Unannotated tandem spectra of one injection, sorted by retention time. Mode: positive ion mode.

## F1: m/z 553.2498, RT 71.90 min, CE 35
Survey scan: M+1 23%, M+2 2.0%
• 405.2540 1.00
• 406.3629 0.25
• 423.1125 0.16
• 424.2308 0.02
• 477.2382 0.08
• 478.3244 0.03
• 535.3444 0.03

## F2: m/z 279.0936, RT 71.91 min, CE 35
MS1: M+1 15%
• 201.0020 1.00
• 219.1316 0.06
• 261.2108 0.02

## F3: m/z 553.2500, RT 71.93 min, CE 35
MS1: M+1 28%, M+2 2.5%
• 404.4051 0.10
• 405.2802 1.00
• 423.2072 0.10
• 477.3475 0.07
• 535.4126 0.03

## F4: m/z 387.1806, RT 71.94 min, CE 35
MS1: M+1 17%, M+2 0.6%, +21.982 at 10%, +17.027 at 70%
• 118.9564 0.25
• 126.9661 0.32
• 233.0848 0.15
• 235.2495 0.13
• 245.0868 0.19
• 263.0871 0.49
• 265.1013 0.24
• 281.1403 1.00
• 368.2746 0.16
• 369.3093 0.50

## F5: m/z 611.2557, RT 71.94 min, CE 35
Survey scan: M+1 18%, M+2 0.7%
• 507.2195 0.07
• 535.1376 1.00
• 593.1818 0.13

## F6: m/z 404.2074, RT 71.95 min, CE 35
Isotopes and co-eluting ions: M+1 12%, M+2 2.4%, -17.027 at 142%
• 136.9697 0.06
• 212.0302 0.14
• 292.1518 0.05
• 341.3591 0.19
• 355.2731 0.12
• 358.3024 0.08
• 372.2928 0.06
• 376.3928 0.14
• 387.2308 1.00
• 395.1698 0.11

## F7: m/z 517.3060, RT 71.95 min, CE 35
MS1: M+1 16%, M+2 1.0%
• 184.9798 1.00
• 451.8235 0.02
• 499.3689 0.69

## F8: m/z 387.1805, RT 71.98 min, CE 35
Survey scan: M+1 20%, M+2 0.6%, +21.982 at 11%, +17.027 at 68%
• 118.8693 0.35
• 126.9683 0.41
• 137.0115 0.13
• 144.8859 0.13
• 232.9674 0.15
• 245.0350 0.12
• 263.0626 0.58
• 265.1808 0.48
• 281.0913 1.00
• 369.1458 0.27

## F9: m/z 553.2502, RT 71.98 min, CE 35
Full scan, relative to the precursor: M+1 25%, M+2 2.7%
• 405.1856 1.00
• 423.2273 0.10
• 477.3170 0.08
• 535.2727 0.03

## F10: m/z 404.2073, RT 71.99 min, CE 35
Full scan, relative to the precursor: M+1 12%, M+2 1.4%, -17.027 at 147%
• 212.0481 0.09
• 275.3052 0.06
• 341.3811 0.08
• 355.1312 0.07
• 369.2116 0.06
• 376.3891 0.06
• 385.6520 0.05
• 386.4567 0.36
• 387.2083 1.00
• 395.1185 0.10

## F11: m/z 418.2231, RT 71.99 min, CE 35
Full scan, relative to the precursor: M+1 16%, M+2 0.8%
• 263.0466 0.02
• 267.0969 0.05
• 281.1980 0.07
• 369.2034 0.04
• 387.1279 1.00

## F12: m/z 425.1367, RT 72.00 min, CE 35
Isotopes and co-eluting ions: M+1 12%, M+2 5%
• 281.2017 0.49
• 282.1882 0.91
• 365.3503 0.33
• 370.1811 0.18
• 378.7005 0.22
• 381.3010 0.17
• 396.3099 1.00
• 397.4670 0.29
• 406.2332 0.70
• 407.3412 0.92

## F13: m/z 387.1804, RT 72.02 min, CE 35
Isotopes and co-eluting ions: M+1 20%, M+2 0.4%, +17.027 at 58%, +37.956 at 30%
• 118.9513 0.26
• 126.9963 0.44
• 136.9654 0.11
• 145.0497 0.16
• 233.0955 0.21
• 245.0954 0.13
• 263.0803 0.62
• 265.1965 0.35
• 281.0961 1.00
• 369.4123 0.18

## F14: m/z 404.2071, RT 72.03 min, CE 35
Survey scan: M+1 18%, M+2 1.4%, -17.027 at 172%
• 212.1411 0.13
• 274.1926 0.04
• 341.3889 0.04
• 355.1458 0.05
• 368.4482 0.05
• 376.4002 0.08
• 385.4100 0.10
• 386.4751 0.40
• 387.1678 1.00
• 395.4117 0.04

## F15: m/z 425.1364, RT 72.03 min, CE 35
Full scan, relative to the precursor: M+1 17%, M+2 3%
• 281.2230 0.49
• 282.1825 0.58
• 310.1245 0.17
• 379.2279 0.20
• 380.3741 0.22
• 389.0932 0.26
• 396.3516 0.93
• 406.2634 1.00
• 407.2545 0.99
• 415.6672 0.19

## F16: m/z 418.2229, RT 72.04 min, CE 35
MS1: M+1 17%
• 267.1148 0.02
• 281.1353 0.06
• 369.2742 0.05
• 387.1801 1.00

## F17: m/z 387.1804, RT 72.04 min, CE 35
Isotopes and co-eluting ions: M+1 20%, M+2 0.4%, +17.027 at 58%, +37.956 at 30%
• 118.9811 0.46
• 126.9854 0.72
• 128.0042 0.21
• 144.9083 0.19
• 262.9552 0.70
• 264.0186 0.50
• 265.1579 0.31
• 281.0259 1.00
• 282.1417 0.88
• 370.3529 0.30

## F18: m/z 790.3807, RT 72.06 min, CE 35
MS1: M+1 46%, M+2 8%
• 408.3921 0.50
• 426.9500 0.52
• 581.2256 0.41
• 604.4183 0.55
• 657.0499 0.49
• 745.5023 0.63
• 746.8156 0.49
• 767.1591 0.57
• 771.3260 0.77
• 772.6301 1.00

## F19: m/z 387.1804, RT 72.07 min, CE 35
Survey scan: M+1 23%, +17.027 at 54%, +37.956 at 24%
• 118.9420 0.19
• 126.9800 0.67
• 137.0396 0.18
• 234.0468 0.20
• 262.9966 0.58
• 264.0274 0.56
• 265.1607 0.30
• 266.1572 0.27
• 281.0695 1.00
• 282.0138 0.69

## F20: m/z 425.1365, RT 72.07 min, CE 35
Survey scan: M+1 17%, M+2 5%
• 282.2183 0.90
• 365.2494 0.33
• 380.2659 0.15
• 396.3998 0.75
• 402.7901 0.14
• 406.2603 0.94
• 407.2727 1.00
• 411.3993 0.17
• 415.4122 0.17
• 416.2669 0.13

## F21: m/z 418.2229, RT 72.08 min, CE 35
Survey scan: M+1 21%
• 263.1136 0.02
• 267.0579 0.03
• 281.1584 0.07
• 369.2925 0.07
• 387.2278 1.00

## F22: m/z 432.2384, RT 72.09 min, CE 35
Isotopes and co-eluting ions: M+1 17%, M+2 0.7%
• 263.1628 0.03
• 267.0213 0.04
• 281.0048 0.07
• 369.2815 0.06
• 387.1264 1.00
• 413.3611 0.02
• 414.3835 0.02

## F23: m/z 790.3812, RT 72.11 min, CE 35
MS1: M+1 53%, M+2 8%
• 404.2331 0.25
• 453.4918 0.22
• 647.5296 0.32
• 657.1995 0.23
• 659.9844 0.27
• 671.5866 0.24
• 730.2012 0.37
• 767.4511 0.27
• 772.0998 1.00
• 780.2056 0.25

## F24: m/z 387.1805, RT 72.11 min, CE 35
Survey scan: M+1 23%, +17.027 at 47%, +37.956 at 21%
• 119.0197 0.29
• 126.9087 0.60
• 144.8970 0.18
• 262.9976 0.59
• 264.0679 0.30
• 265.0756 0.23
• 266.1627 0.19
• 281.0304 1.00
• 282.1181 0.69
• 369.2980 0.14

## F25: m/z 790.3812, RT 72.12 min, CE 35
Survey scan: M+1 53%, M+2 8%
• 306.9702 0.43
• 385.3713 0.42
• 461.4506 0.42
• 639.5317 0.70
• 643.3251 0.70
• 643.9684 0.38
• 715.4824 0.80
• 772.6185 1.00
• 773.5314 0.53
• 778.8530 0.56

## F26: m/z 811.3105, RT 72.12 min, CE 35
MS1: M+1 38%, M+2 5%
• 535.6520 0.34
• 563.6108 0.53
• 585.2764 0.49
• 633.6868 0.67
• 699.0966 0.39
• 775.6674 0.39
• 779.6143 0.64
• 789.8371 1.00
• 792.6218 0.57
• 793.9536 0.49

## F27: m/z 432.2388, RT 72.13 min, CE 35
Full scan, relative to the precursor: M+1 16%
• 263.0672 0.02
• 267.0974 0.06
• 281.1161 0.10
• 369.2359 0.06
• 387.1601 1.00

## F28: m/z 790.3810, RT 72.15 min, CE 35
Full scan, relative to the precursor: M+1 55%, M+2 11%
• 423.3318 0.27
• 637.6102 0.29
• 647.3057 0.35
• 658.3594 0.29
• 659.4493 0.77
• 667.2584 0.29
• 678.1834 0.27
• 758.0254 0.32
• 771.2422 1.00
• 778.9395 0.32

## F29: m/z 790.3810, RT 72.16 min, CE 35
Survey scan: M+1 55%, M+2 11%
• 432.8129 0.34
• 470.8566 0.49
• 527.4735 0.32
• 598.5403 0.40
• 661.0303 0.28
• 678.5626 0.30
• 694.7542 0.36
• 731.2689 0.45
• 758.1464 0.32
• 773.5257 1.00

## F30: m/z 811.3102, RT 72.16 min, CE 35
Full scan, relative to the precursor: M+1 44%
• 330.2913 0.34
• 425.4284 1.00
• 441.3855 0.59
• 468.9508 0.43
• 470.2964 0.47
• 562.3309 0.59
• 675.6020 0.63
• 719.5599 0.62
• 765.7457 0.45
• 793.5809 0.40

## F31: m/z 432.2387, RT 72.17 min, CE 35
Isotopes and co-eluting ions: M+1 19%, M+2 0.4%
• 263.0540 0.03
• 267.1174 0.05
• 281.0208 0.09
• 369.2828 0.07
• 387.1364 1.00
• 414.3392 0.02

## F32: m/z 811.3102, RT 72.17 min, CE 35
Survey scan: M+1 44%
• 405.0400 0.31
• 425.4473 0.32
• 448.9794 0.26
• 498.0264 0.30
• 502.3698 0.28
• 569.9519 0.37
• 619.1490 0.34
• 657.4470 0.29
• 683.6417 0.31
• 794.0758 1.00

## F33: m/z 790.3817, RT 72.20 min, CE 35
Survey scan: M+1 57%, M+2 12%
• 425.3913 0.16
• 460.2921 0.14
• 512.2983 0.17
• 597.8495 0.22
• 616.9734 0.20
• 646.2192 0.29
• 715.1473 0.13
• 747.3905 0.20
• 772.4334 0.56
• 773.3908 1.00

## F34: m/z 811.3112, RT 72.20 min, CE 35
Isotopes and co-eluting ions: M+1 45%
• 425.3549 0.81
• 427.4747 1.00
• 504.5281 0.81
• 519.4976 0.79
• 607.4703 0.76
• 633.9020 0.71
• 663.4689 0.90
• 764.5280 0.77
• 770.8358 0.92
• 793.6385 0.68

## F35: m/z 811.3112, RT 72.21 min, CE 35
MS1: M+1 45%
• 302.1537 0.58
• 379.4190 0.39
• 406.4094 0.34
• 427.2960 0.57
• 631.5019 0.75
• 633.4882 0.44
• 753.4254 0.35
• 779.3999 0.46
• 793.6315 0.84
• 794.8264 1.00

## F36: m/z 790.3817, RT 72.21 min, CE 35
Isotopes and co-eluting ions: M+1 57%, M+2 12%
• 479.2824 0.60
• 550.8449 0.78
• 579.2799 0.85
• 599.0534 0.63
• 631.5731 0.60
• 669.2892 0.62
• 699.4178 0.87
• 712.9297 0.68
• 729.5120 0.88
• 754.2255 1.00

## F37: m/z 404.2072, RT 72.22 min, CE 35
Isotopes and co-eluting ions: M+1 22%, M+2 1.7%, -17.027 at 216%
• 213.1119 0.24
• 235.2171 0.05
• 275.3001 0.16
• 293.2824 0.03
• 341.3124 0.04
• 359.3357 0.11
• 369.3423 0.15
• 377.3749 0.16
• 387.1967 1.00
• 388.1588 0.20

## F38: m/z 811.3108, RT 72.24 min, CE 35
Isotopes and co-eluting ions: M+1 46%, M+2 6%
• 481.0922 0.72
• 649.4654 0.46
• 749.8719 0.69
• 752.5396 0.98
• 761.5056 0.66
• 770.3033 0.58
• 780.6715 0.68
• 789.1502 0.72
• 793.6815 1.00
• 794.6863 0.59

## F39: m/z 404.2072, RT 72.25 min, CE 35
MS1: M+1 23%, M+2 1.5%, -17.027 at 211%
• 213.1119 0.20
• 235.1075 0.08
• 275.2765 0.15
• 341.2163 0.04
• 359.2608 0.12
• 369.2453 0.18
• 376.7553 0.04
• 377.3716 0.14
• 387.2495 1.00
• 388.1115 0.27

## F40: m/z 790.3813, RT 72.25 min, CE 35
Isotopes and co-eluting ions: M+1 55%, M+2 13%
• 290.8220 0.21
• 464.1624 0.23
• 571.2540 0.39
• 621.8804 0.21
• 699.8959 0.53
• 727.1439 0.36
• 729.4890 0.44
• 756.0018 0.26
• 773.8818 1.00
• 774.6673 0.22

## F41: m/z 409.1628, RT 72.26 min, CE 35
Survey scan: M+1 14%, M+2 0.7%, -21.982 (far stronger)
• 289.1327 0.86
• 339.8343 0.13
• 348.2990 0.23
• 349.3315 0.19
• 372.4435 0.12
• 373.2743 0.76
• 377.2823 0.14
• 390.3459 1.00
• 391.2901 0.98
• 399.7523 0.15

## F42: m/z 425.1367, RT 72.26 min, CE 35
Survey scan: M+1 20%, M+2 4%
• 130.9875 0.15
• 148.9788 0.22
• 227.0669 0.35
• 277.1772 0.17
• 285.2947 0.16
• 378.8109 0.22
• 379.4509 0.85
• 380.3254 0.17
• 407.2443 1.00
• 408.2464 0.39

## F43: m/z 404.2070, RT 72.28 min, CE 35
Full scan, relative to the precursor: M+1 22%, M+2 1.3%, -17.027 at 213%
• 167.0280 0.03
• 190.9098 0.03
• 213.1027 0.23
• 235.0984 0.06
• 275.1796 0.24
• 359.2566 0.13
• 369.2815 0.11
• 377.2321 0.16
• 387.1521 1.00
• 388.1155 0.33

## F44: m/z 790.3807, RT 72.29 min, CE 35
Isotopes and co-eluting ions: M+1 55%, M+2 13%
• 463.5643 0.86
• 569.5214 0.65
• 599.1497 0.62
• 629.2254 0.42
• 635.7342 0.74
• 662.1590 1.00
• 759.6487 0.42
• 773.4962 0.38
• 774.4719 0.93
• 775.1118 0.63

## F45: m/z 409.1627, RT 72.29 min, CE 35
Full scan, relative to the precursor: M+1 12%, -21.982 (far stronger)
• 261.2089 0.10
• 279.2495 0.05
• 289.1873 0.39
• 327.2604 0.04
• 349.2732 0.15
• 363.3826 0.04
• 372.3337 0.07
• 373.3731 1.00
• 380.2969 0.06
• 391.4141 0.79

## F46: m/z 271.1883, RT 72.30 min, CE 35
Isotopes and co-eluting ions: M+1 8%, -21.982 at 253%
• 77.0126 0.07
• 143.1335 0.07
• 153.0167 0.16
• 155.0589 0.09
• 157.0374 0.13
• 203.0818 0.17
• 209.0828 0.10
• 243.2910 0.15
• 253.1932 1.00
• 256.1455 0.09

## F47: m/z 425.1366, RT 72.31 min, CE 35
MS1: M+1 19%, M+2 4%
• 131.0880 0.08
• 149.0718 0.15
• 227.1359 0.28
• 361.3456 0.07
• 365.7177 0.07
• 379.4256 0.83
• 380.3951 0.15
• 389.1723 0.12
• 407.3089 1.00
• 408.2830 0.23

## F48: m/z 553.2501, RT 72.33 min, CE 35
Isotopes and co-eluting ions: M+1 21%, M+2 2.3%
• 405.2881 1.00
• 423.1666 0.10
• 477.3201 0.08
• 534.3100 0.03
• 535.4290 0.04

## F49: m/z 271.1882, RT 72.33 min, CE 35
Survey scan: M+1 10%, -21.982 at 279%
• 120.9563 0.08
• 152.9750 0.36
• 157.1674 0.08
• 165.1015 0.05
• 182.9767 0.08
• 196.9614 0.06
• 202.9834 0.16
• 243.2215 0.06
• 253.1267 1.00
• 256.1047 0.09

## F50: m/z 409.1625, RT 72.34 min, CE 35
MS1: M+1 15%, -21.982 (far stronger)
• 261.2481 0.14
• 279.2857 0.05
• 289.1521 0.15
• 327.2691 0.07
• 348.8022 0.07
• 349.4099 0.10
• 363.3419 0.04
• 373.2766 1.00
• 390.3474 0.27
• 391.2621 0.86

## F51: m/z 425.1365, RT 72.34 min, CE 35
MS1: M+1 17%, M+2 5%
• 130.9539 0.08
• 148.8893 0.27
• 227.1194 0.39
• 379.2268 1.00
• 380.4279 0.25
• 389.2415 0.05
• 407.2474 0.86
• 408.3949 0.28
• 416.5067 0.09
• 417.3286 0.05

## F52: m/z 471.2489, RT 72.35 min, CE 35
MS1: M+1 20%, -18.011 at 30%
• 217.8776 0.23
• 351.2548 0.09
• 387.2344 0.16
• 425.2050 1.00
• 430.1607 0.48
• 438.3378 0.23
• 442.3564 0.08
• 447.7277 0.11
• 452.2601 0.14
• 453.2754 0.18

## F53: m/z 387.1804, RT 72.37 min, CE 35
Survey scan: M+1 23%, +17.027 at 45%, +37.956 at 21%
• 118.9346 0.28
• 126.9572 0.41
• 136.9701 0.09
• 144.9963 0.16
• 233.0371 0.16
• 245.0797 0.16
• 262.9663 0.54
• 265.0963 0.29
• 281.0362 1.00
• 369.2008 0.11

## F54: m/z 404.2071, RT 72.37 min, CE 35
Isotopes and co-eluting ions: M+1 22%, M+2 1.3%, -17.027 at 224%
• 355.3427 0.03
• 359.1105 0.03
• 369.3667 0.03
• 387.2506 1.00

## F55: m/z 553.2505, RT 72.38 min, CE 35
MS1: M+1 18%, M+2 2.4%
• 405.1895 1.00
• 422.4406 0.03
• 423.1754 0.08
• 477.2314 0.08
• 535.2943 0.03

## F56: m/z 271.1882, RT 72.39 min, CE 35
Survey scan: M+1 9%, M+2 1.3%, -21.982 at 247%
• 153.0129 0.18
• 157.1887 0.06
• 171.1620 0.03
• 193.2097 0.04
• 203.1254 0.12
• 225.0757 0.07
• 229.0648 0.07
• 243.1859 0.04
• 253.1264 1.00
• 256.2217 0.04

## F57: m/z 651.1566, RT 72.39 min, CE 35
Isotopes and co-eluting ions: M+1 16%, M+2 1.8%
• 271.1409 1.00
• 403.1975 0.03
• 433.1685 0.04
• 475.4259 0.02
• 502.3832 0.02
• 519.2285 0.71
• 520.4168 0.02
• 565.1398 0.03
• 632.3189 0.02
• 633.2739 0.03

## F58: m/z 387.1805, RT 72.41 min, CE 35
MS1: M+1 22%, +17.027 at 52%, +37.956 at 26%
• 118.9885 0.28
• 126.9175 0.37
• 136.9571 0.10
• 145.0248 0.14
• 232.9422 0.19
• 245.0840 0.14
• 263.0439 0.55
• 265.1622 0.34
• 281.0717 1.00
• 369.3008 0.11

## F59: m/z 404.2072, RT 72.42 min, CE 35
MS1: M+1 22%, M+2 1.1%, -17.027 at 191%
• 196.8691 0.03
• 341.3207 0.02
• 355.2952 0.03
• 385.2643 0.06
• 386.3904 0.11
• 387.1650 1.00

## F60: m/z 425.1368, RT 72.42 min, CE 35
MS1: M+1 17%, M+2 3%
• 130.9458 0.09
• 148.9997 0.19
• 175.0242 0.04
• 227.1367 0.40
• 361.3509 0.06
• 365.3562 0.04
• 379.3094 1.00
• 389.4252 0.11
• 406.3929 0.17
• 407.2278 0.83

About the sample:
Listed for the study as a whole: Petroselinum crispum, blank sample
Instrument: LTQ-FT (Thermo Fisher Scientific)
Run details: treatment: cultivation shelf grown, 15N labeled; organism: Petroselinum crispum; cultivar: Paramount; tissue: root
Study: LC-MS analysis of parsley
Accession: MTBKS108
